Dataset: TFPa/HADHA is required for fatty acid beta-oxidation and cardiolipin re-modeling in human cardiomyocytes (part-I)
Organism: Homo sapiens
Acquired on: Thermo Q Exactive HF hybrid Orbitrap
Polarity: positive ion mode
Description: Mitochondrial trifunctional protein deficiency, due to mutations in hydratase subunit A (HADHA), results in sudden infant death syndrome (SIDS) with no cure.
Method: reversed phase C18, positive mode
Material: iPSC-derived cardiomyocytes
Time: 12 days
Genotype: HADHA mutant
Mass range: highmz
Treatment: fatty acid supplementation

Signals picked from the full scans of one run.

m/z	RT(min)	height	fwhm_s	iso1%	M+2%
1535.4773	9.34	4.9e4	4	-	-
1620.3888	9.35	5.7e4	5	102	-
1691.8194	9.35	4.9e4	7	-	-
1702.8551	9.35	4.8e4	2	-	-
1538.4324	9.35	4.3e4	3	253	-
1590.4080	9.35	1.1e5	8	-	-
1573.4369	9.35	1.0e5	6	89	45
1663.8824	9.35	8.2e4	6	62	-
1562.4288	9.35	6.8e4	6	-	-
1658.8623	9.35	6.1e4	6	-	-
1599.9024	9.35	6.1e4	6	-	-
1611.9354	9.35	5.8e4	7	55	-
1459.0241	9.35	4.9e4	5	-	-
1570.4203	9.35	4.8e4	6	101	-
1607.3843	9.35	4.7e4	4	-	-
1606.9082	9.35	4.6e4	5	-	-
1674.3661	9.35	4.5e4	3	-	-
1602.9192	9.36	3.0e5	9	81	-
1661.8756	9.36	1.5e5	7	-	-
1719.8326	9.36	8.0e4	7	85	-
1586.9443	9.36	6.9e4	7	-	-
1690.8569	9.36	6.0e4	2	-	-
1632.3969	9.36	5.9e4	5	-	-
1462.9824	9.36	5.7e4	6	53	-
1588.4081	9.36	4.3e4	3	-	-
1644.8981	9.36	5.7e4	8	-	-
1631.8954	9.37	6.3e4	5	-	-
1570.9656	9.37	6.1e4	2	57	-
1718.8347	9.37	6.5e4	8	-	-
1628.9217	9.37	8.0e4	4	-	-
1557.4699	9.41	6.4e4	5	59	41
1648.3674	9.41	6.1e4	11	115	-
1535.4962	9.41	4.9e4	3	107	-
1616.9212	9.41	4.5e4	6	-	-
1487.9996	9.41	4.4e4	3	-	-
1529.0226	9.41	1.3e5	7	-	-
1524.0665	9.41	1.2e5	7	-	-
1629.9383	9.41	1.0e5	10	-	-
1546.4760	9.41	7.1e4	5	-	-
1686.8945	9.41	6.5e4	11	108	74
1643.8920	9.41	5.5e4	9	-	-
1466.0149	9.41	5.2e4	5	-	-
1547.9913	9.42	3.7e5	6	92	45
1569.9763	9.42	2.4e5	4	99	49
1507.0364	9.42	1.3e5	4	-	-
1627.9364	9.42	9.5e4	5	-	-
1630.9436	9.42	5.4e4	6	-	-
1685.8931	9.42	5.1e4	6	-	-
1484.0466	9.42	4.3e4	4	-	-
1628.9400	9.44	1.2e5	8	-	-
1470.9451	9.44	5.5e4	3	-	-
1557.9706	9.44	5.1e4	4	-	-
1445.9405	9.45	1.2e5	5	92	-
1467.9226	9.45	8.7e4	5	-	-
1469.9414	9.45	7.6e4	4	-	-
1674.3840	9.45	7.2e4	6	99	-
1701.4059	9.45	6.2e4	6	-	-
1468.9338	9.47	6.2e4	3	-	-
1397.9461	9.47	5.1e4	8	-	-
1419.0065	9.49	4.0e5	9	84	42
1493.9410	9.49	3.9e5	8	91	-
1423.9616	9.49	3.4e5	10	80	-
1551.8961	9.49	1.3e5	3	97	94
1636.8735	9.49	1.2e5	11	-	-
1726.4120	9.49	6.8e4	4	104	-
1700.4012	9.49	6.6e4	7	-	-
1375.9654	9.49	6.2e4	7	89	-
1694.8273	9.49	6.0e4	2	-	-
1624.3673	9.49	5.6e4	5	91	77
1802.4466	9.49	5.4e4	3	144	-
1392.9895	9.49	5.3e4	4	85	48
1398.9496	9.49	4.4e4	7	-	-
1776.4345	9.49	4.3e4	5	105	-
1609.8515	9.49	4.2e4	4	137	-
1471.9560	9.49	5.2e5	3	88	-
1401.9803	9.49	4.3e5	9	96	41
1531.0416	9.49	1.3e5	8	-	-
1483.4519	9.49	1.0e5	5	93	-
1552.0178	9.49	7.6e4	6	-	-
1473.4583	9.49	5.6e4	4	-	-
1616.8942	9.49	5.1e4	5	-	-
1702.4079	9.49	5.0e4	4	29	-
1645.9012	9.49	4.9e4	2	-	-
1555.9146	9.49	4.9e4	10	-	-
1828.4572	9.49	4.4e4	3	100	76
1696.8274	9.49	4.3e4	3	109	-
1607.8961	9.51	7.5e4	5	-	-
1567.9101	9.51	6.3e4	7	-	-
1482.4471	9.51	4.6e4	8	-	-
1506.9443	9.51	1.8e5	7	146	-
1535.9195	9.51	8.3e4	5	107	-
1553.0228	9.51	6.5e4	8	-	-
1640.8835	9.51	5.7e4	4	-	-
1524.4144	9.51	4.5e4	4	-	-
1496.4608	9.52	2.3e5	6	93	-
1484.9636	9.52	1.7e5	6	129	-
1564.8969	9.52	5.5e4	4	96	-
1595.3891	9.52	4.3e4	1	-	-
1508.4588	9.52	2.1e5	7	-	-
1620.9003	9.52	9.2e4	2	-	-
